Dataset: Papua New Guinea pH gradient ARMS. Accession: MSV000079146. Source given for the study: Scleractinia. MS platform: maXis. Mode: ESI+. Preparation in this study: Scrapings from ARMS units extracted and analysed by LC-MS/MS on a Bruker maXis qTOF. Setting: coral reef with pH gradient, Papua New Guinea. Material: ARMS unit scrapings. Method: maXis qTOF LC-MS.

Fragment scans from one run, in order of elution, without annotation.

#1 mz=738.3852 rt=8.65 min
>50%: [738.387]
15-50%: [603.463, 536.871, 446.909, 422.234, 411.240, 398.908, 379.919, 379.327, 301.172, 294.942, 248.122, 246.945, 226.949, 211.105, 200.954, 175.129, 158.965]

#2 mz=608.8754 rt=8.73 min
>50%: [226.952, 200.954]
15-50%: [434.072, 336.938, 301.206, 179.134, 133.092]
4-15%: [606.429, 452.191, 419.241, 378.920, 349.278, 340.200, 307.130, 279.160, 207.093, 184.885, 100.891]

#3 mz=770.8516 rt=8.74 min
>50%: [430.921, 226.950]
15-50%: [541.334, 540.871, 526.253, 496.871, 461.229, 409.305, 364.942, 363.929, 362.923, 301.202, 294.943, 227.953, 226.984, 218.910, 194.119, 99.040]

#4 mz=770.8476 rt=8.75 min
>50%: [430.917, 226.951]
15-50%: [729.116, 705.477, 638.890, 553.390, 492.331, 453.284, 408.255, 407.282, 394.302, 362.921, 197.976, 158.963, 150.129]
4-15%: [674.392, 633.294, 176.224]

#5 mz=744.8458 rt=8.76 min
>50%: [226.952, 200.948]
15-50%: [697.056, 650.863, 578.170, 495.316, 483.871, 430.912, 420.873, 404.907, 385.227, 380.930, 378.912, 362.934, 336.927, 264.922, 243.958, 158.966]

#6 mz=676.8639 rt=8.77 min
>50%: [336.929]
15-50%: [583.887, 535.492, 472.908, 459.930, 404.911, 226.955, 200.951]
4-15%: [642.420, 617.288, 608.489, 603.462, 576.872, 541.320, 538.533, 474.938, 473.923, 337.061]

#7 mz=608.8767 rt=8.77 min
>50%: [200.951]
15-50%: [576.906, 576.391, 456.262, 381.232, 378.919, 336.924, 266.962, 226.954, 183.170, 158.962]
4-15%: [605.933, 474.885, 266.007, 265.920, 252.129, 222.125, 197.081]

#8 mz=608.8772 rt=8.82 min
>50%: [200.950]
4-15%: [607.374, 606.419, 606.376, 576.389, 564.229, 472.902, 441.050, 420.355, 378.920, 334.953, 310.940, 294.936, 287.117, 270.984, 243.942, 201.956, 158.958]

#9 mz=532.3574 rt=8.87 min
>50%: [532.358]
15-50%: [226.953]
4-15%: [530.416, 529.821, 474.878, 462.979, 362.928, 359.201, 326.898, 324.158, 311.928, 294.946, 227.954, 216.922, 209.117, 200.942, 158.965, 123.089]

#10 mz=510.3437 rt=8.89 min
>50%: [510.344]
15-50%: [464.077, 375.330, 287.964, 287.188, 226.951, 158.965]
4-15%: [507.079, 445.320, 427.325, 404.913, 388.860, 366.907, 363.245, 362.915, 305.922, 295.117, 276.930]

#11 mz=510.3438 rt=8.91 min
>50%: [510.343]
15-50%: [507.316, 474.249, 226.951]
4-15%: [502.884, 471.324, 469.334, 408.899, 399.250, 360.247, 329.236, 306.946, 306.214, 237.106, 185.115, 155.110, 140.956, 139.152]

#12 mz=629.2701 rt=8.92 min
>50%: [629.273]
15-50%: [598.419]
4-15%: [627.507, 627.445, 626.262, 492.305, 477.423, 470.344, 427.123, 422.173, 359.209, 357.209, 355.177, 349.316, 319.225, 226.951, 200.947, 158.968]

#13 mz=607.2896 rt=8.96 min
>50%: [607.288, 200.951]
15-50%: [605.444, 472.981, 329.241, 129.990]
4-15%: [605.348, 548.258, 547.284, 470.356, 451.325, 376.330, 376.268, 310.934, 301.206, 298.935, 226.958, 189.142]

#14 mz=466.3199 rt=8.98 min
>50%: [466.315, 329.243]
15-50%: [463.716, 423.335, 406.171, 397.232, 393.263, 359.205, 330.250, 264.931, 262.920, 236.129, 226.954, 162.995, 158.980, 158.960]
4-15%: [464.350, 279.190]

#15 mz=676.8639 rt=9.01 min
>50%: [336.924]
15-50%: [674.524, 647.884, 631.305, 569.297, 540.890, 523.161, 474.889, 472.909, 470.947, 415.277, 404.910, 382.305, 344.138, 323.129, 270.978, 226.947, 200.949]

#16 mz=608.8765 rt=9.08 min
>50%: [607.285, 200.949]
15-50%: [548.294, 547.282, 496.876, 336.933, 310.911, 158.964, 134.999]
4-15%: [606.890, 539.419, 488.835, 448.314, 392.300, 311.172, 254.054, 249.155, 239.955]

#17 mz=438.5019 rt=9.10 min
>50%: [438.503]
4-15%: [436.120, 433.754, 382.143, 353.383, 251.135, 187.233, 134.023, 124.115, 107.965]
<4%: [436.893, 434.343, 371.155, 357.149, 329.237, 271.322, 233.075, 142.819]

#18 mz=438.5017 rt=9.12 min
>50%: [438.504]
4-15%: [436.199, 433.804, 411.366, 374.078, 329.241, 252.876, 214.263, 200.959, 186.225, 173.081]
<4%: [436.075, 372.863, 282.181, 204.168, 165.969]

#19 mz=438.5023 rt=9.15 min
>50%: [438.503]
4-15%: [434.786, 411.382, 303.123, 302.205, 270.313, 214.248, 200.964, 173.078, 138.076, 136.112, 105.071]
<4%: [436.764, 434.890, 380.398, 270.745, 134.097]

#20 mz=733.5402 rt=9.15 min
>50%: [393.296]
15-50%: [733.545, 394.300, 226.951]
4-15%: [527.172, 463.870, 430.920, 395.316, 390.978, 383.186, 378.913, 295.123, 294.930, 259.924, 243.942, 200.953, 158.998, 158.969]

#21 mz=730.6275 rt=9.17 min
>50%: [393.297]
15-50%: [394.298]
4-15%: [395.304, 360.310, 158.961]
<4%: [727.407, 692.884, 624.842, 455.226, 393.022, 391.355, 390.977, 375.935, 369.113, 360.335, 293.130, 238.933, 226.951]

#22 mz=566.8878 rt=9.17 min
>50%: [226.949]
15-50%: [158.962]
4-15%: [509.321, 497.386, 438.300, 413.262, 408.914, 407.893, 393.299, 361.324, 298.308, 294.928, 267.187, 242.843, 227.947, 200.127, 108.945, 108.087]

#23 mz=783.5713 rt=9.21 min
>50%: [393.296]
15-50%: [413.267, 394.299]
4-15%: [414.271, 409.273, 395.296, 395.199, 378.902, 310.926, 301.143]
<4%: [780.531, 748.817, 660.841, 446.908, 415.268, 372.151, 362.923, 311.168]

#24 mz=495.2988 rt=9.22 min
>50%: [495.296]
15-50%: [267.122, 226.948, 158.961]
4-15%: [379.916, 369.124, 345.232, 338.114, 329.251, 328.244, 325.039, 322.179, 310.975, 282.127, 247.824, 143.045, 113.057, 90.982]

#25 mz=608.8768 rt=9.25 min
>50%: [200.952]
15-50%: [336.926, 226.953]
4-15%: [606.409, 605.337, 541.015, 493.329, 446.904, 368.208, 329.237, 325.051, 283.268, 266.973, 265.960, 236.148, 216.087, 158.964, 129.988]

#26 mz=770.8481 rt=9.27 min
>50%: [362.927, 226.952]
15-50%: [768.504, 710.562, 637.282, 501.324, 443.935, 432.930, 430.913, 413.269, 403.285, 364.925, 294.942, 158.966]
4-15%: [440.224, 430.243, 265.963, 150.126]

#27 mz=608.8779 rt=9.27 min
>50%: [200.952]
15-50%: [336.926, 264.941, 226.952]
4-15%: [497.330, 491.312, 394.295, 362.928, 320.867, 301.212, 294.946, 243.937, 228.953, 197.968, 174.937, 165.057, 128.949, 116.052]

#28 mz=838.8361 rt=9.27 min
>50%: [430.914, 362.929, 226.952]
15-50%: [702.891, 643.179, 634.918, 567.909, 566.888, 498.960, 498.899, 432.851, 362.870, 294.935]
4-15%: [643.235, 635.882, 532.905, 457.191, 432.926]

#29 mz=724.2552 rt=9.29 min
>50%: [685.237, 683.236]
15-50%: [684.237, 531.862, 456.149, 413.257, 393.298, 250.155, 226.949, 158.966]
4-15%: [686.231, 540.891, 536.886, 527.872, 404.903, 353.087, 294.940, 128.951]

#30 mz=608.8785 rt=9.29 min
>50%: [200.952]
15-50%: [336.919]
4-15%: [543.264, 479.173, 446.905, 417.333, 319.200, 311.928, 310.962, 268.943, 266.950, 249.158, 242.940, 226.948, 202.953, 201.947, 158.960, 131.084]

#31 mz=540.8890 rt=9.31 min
>50%: [200.948]
15-50%: [226.952]
4-15%: [472.270, 469.330, 468.390, 331.889, 301.099, 293.120, 268.973, 253.876, 242.946, 201.952, 198.986, 187.072, 173.073, 158.963, 135.000, 129.986]

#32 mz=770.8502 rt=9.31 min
>50%: [362.931, 226.952]
15-50%: [498.900, 431.921, 430.915, 413.279, 294.937]
4-15%: [638.255, 632.317, 566.874, 565.823, 435.193, 419.922, 364.984, 242.924, 227.956, 157.995, 123.078]

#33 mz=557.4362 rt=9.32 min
>50%: [557.439]
15-50%: [555.428, 226.955, 200.954]
4-15%: [554.875, 554.415, 554.371, 525.291, 503.365, 423.231, 336.926, 298.917, 285.036, 283.084, 282.890, 216.917, 214.962, 158.963]

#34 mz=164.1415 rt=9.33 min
>50%: [135.105, 134.095]
15-50%: [164.142, 149.119, 148.112, 136.106, 133.085, 122.093, 107.070]
4-15%: [162.110, 142.121, 138.167, 120.078, 118.065, 108.079]

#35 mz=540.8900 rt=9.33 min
>50%: [200.951]
4-15%: [539.272, 539.240, 538.343, 478.349, 375.118, 282.308, 281.135, 271.125, 268.856, 266.947, 240.962, 228.949, 227.951, 226.947, 216.916, 197.974, 151.074]

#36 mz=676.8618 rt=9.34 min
>50%: [404.918, 336.927, 200.954]
15-50%: [641.897, 637.031, 608.883, 502.875, 493.922, 474.830, 472.903, 431.907, 430.919, 337.149, 307.166, 268.967, 265.961, 226.951, 201.956]

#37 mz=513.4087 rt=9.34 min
>50%: [513.413]
15-50%: [226.954]
4-15%: [511.561, 511.309, 510.576, 449.355, 429.235, 397.232, 331.244, 315.142, 311.008, 307.951, 243.939, 242.918, 233.039, 231.059, 175.042, 158.964]

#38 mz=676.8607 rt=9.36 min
>50%: [404.913, 336.929]
15-50%: [540.891, 472.902, 226.950, 200.952, 158.962]
4-15%: [645.412, 619.492, 541.873, 499.925, 465.226, 423.278, 401.939, 362.938, 334.272, 311.261, 305.167]

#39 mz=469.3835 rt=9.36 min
>50%: [469.384]
15-50%: [200.948]
4-15%: [427.283, 349.209, 331.219, 321.105, 265.957, 251.122, 237.140, 197.979, 163.043, 155.068, 148.005, 144.908, 143.052, 132.986, 129.986, 102.066]

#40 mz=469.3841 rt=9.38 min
>50%: [469.383]
15-50%: [467.533, 212.944, 200.948, 158.963, 129.986]
4-15%: [467.662, 354.816, 348.892, 301.133, 227.062, 226.963, 222.945, 221.977, 215.192, 197.968, 170.057, 130.995]

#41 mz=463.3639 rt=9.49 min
>50%: [463.367]
15-50%: [461.798, 393.205, 158.965]
4-15%: [461.367, 461.281, 459.202, 458.972, 405.253, 401.340, 390.184, 327.233, 235.170, 226.948, 175.950, 169.047, 90.978]

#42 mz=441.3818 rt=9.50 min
>50%: [413.387]
15-50%: [439.516, 439.360, 439.230, 414.390, 337.197, 191.038, 166.158, 108.043]
4-15%: [438.488, 415.408, 379.176, 315.160, 307.191, 291.266, 200.950, 158.968, 122.095]

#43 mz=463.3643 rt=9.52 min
>50%: [463.365]
4-15%: [447.192, 428.240, 420.189, 405.238, 393.296, 393.206, 331.274, 329.243, 276.140, 226.958, 209.077, 200.952, 189.079, 90.983]
<4%: [460.300, 308.791, 190.920]

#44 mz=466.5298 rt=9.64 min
>50%: [466.534]
15-50%: [158.968]
4-15%: [407.242, 393.263, 362.929, 331.146, 329.240, 320.862, 301.212, 270.316, 267.002, 242.289, 226.949, 214.245, 198.963, 190.916, 179.067, 160.966]

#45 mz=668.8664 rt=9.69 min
>50%: [226.948]
15-50%: [666.938, 601.465, 535.336, 498.900, 462.743, 430.905, 294.941, 274.211, 252.258, 228.949, 159.970, 158.961]
4-15%: [515.904, 423.228, 396.871, 338.125, 258.985]

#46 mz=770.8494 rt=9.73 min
>50%: [226.950]
15-50%: [430.916, 362.928]
4-15%: [637.278, 627.001, 566.876, 498.897, 446.893, 432.947, 316.777, 312.960, 310.928, 295.949, 294.941, 294.889, 265.977, 160.969, 158.967]

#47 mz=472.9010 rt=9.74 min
>50%: [200.952]
15-50%: [471.335, 437.311, 158.972, 135.000, 90.977]
4-15%: [469.172, 469.030, 461.235, 404.133, 269.030, 230.186, 226.952, 204.160]

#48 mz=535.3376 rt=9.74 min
>50%: [535.342, 142.939]
15-50%: [533.342, 361.155, 265.970, 231.175, 226.952, 129.988]
4-15%: [533.168, 445.309, 418.221, 400.803, 365.202, 266.964, 227.951, 226.808, 200.948, 158.966]

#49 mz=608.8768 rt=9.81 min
>50%: [200.952]
15-50%: [336.926, 226.951, 158.966]
4-15%: [605.426, 575.398, 415.059, 404.917, 364.866, 310.927, 294.936, 265.961, 265.181, 242.927, 236.130, 201.956, 200.987, 174.075]

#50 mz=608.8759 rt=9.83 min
>50%: [200.949]
15-50%: [336.922, 268.945, 265.958, 226.946, 158.964]
4-15%: [605.916, 605.384, 362.920, 351.247, 266.958, 250.166, 217.116, 201.980, 201.951, 174.949, 129.987, 90.976]

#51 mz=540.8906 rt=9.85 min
>50%: [200.949]
15-50%: [158.961, 134.998]
4-15%: [508.761, 499.280, 483.347, 419.197, 407.123, 405.133, 385.270, 382.879, 318.117, 269.951, 265.959, 226.947, 198.956, 133.981, 129.983]

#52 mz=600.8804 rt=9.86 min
>50%: [226.948]
15-50%: [566.878, 498.896, 430.908, 362.922, 158.960]
4-15%: [599.344, 598.302, 539.235, 463.357, 289.155, 263.199, 243.947, 243.093, 240.963, 200.953, 145.965, 140.955]

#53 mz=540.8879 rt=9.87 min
>50%: [200.951]
15-50%: [456.782, 336.919, 226.950, 158.964, 129.990]
4-15%: [538.586, 538.541, 449.297, 363.138, 297.144, 241.969, 227.959, 226.004, 201.015, 197.968, 135.006, 132.984]

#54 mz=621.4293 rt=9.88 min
>50%: [621.438, 226.950]
15-50%: [587.369, 553.366, 451.239, 430.971, 391.170, 353.895, 282.953, 280.891, 249.145, 217.925, 200.952, 198.960, 184.068]
4-15%: [394.329, 263.912, 216.925]

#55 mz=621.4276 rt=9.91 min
>50%: [621.436]
15-50%: [430.903, 336.926, 226.953, 200.949, 158.959]
4-15%: [554.402, 485.177, 431.924, 404.931, 329.241, 295.189, 294.934, 265.107, 249.155, 227.961, 216.925, 197.979]

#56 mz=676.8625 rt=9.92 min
>50%: [472.905, 404.913, 336.924, 226.954]
15-50%: [608.883, 578.850, 541.821, 540.884, 474.933, 405.911, 337.932, 265.963, 242.921, 200.950]
4-15%: [673.521, 296.935, 229.009, 159.970]

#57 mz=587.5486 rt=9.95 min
>50%: [587.543, 226.949]
15-50%: [430.912, 401.929, 265.964, 227.955, 158.965]
4-15%: [559.856, 555.382, 554.351, 404.916, 366.900, 365.929, 363.922, 336.924, 294.940, 243.935, 226.982]

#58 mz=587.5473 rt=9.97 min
>50%: [587.546, 226.952]
15-50%: [529.386, 315.185, 200.947]
4-15%: [584.475, 525.816, 449.353, 440.341, 401.927, 388.849, 325.267, 265.957, 216.905, 197.969, 158.962, 134.999, 129.989]

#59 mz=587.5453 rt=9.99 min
>50%: [587.549]
15-50%: [584.394, 226.951, 158.963]
4-15%: [585.429, 549.399, 410.894, 362.925, 336.935, 321.237, 317.893, 316.019, 311.162, 256.988, 249.146, 244.938, 200.951, 129.986]

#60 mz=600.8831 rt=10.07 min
>50%: [226.950]
15-50%: [599.378, 598.625, 431.917, 430.914, 363.939, 362.925, 294.942, 158.966]
4-15%: [599.336, 421.916, 397.112, 265.963, 227.959, 200.953, 181.076, 175.136, 175.032]
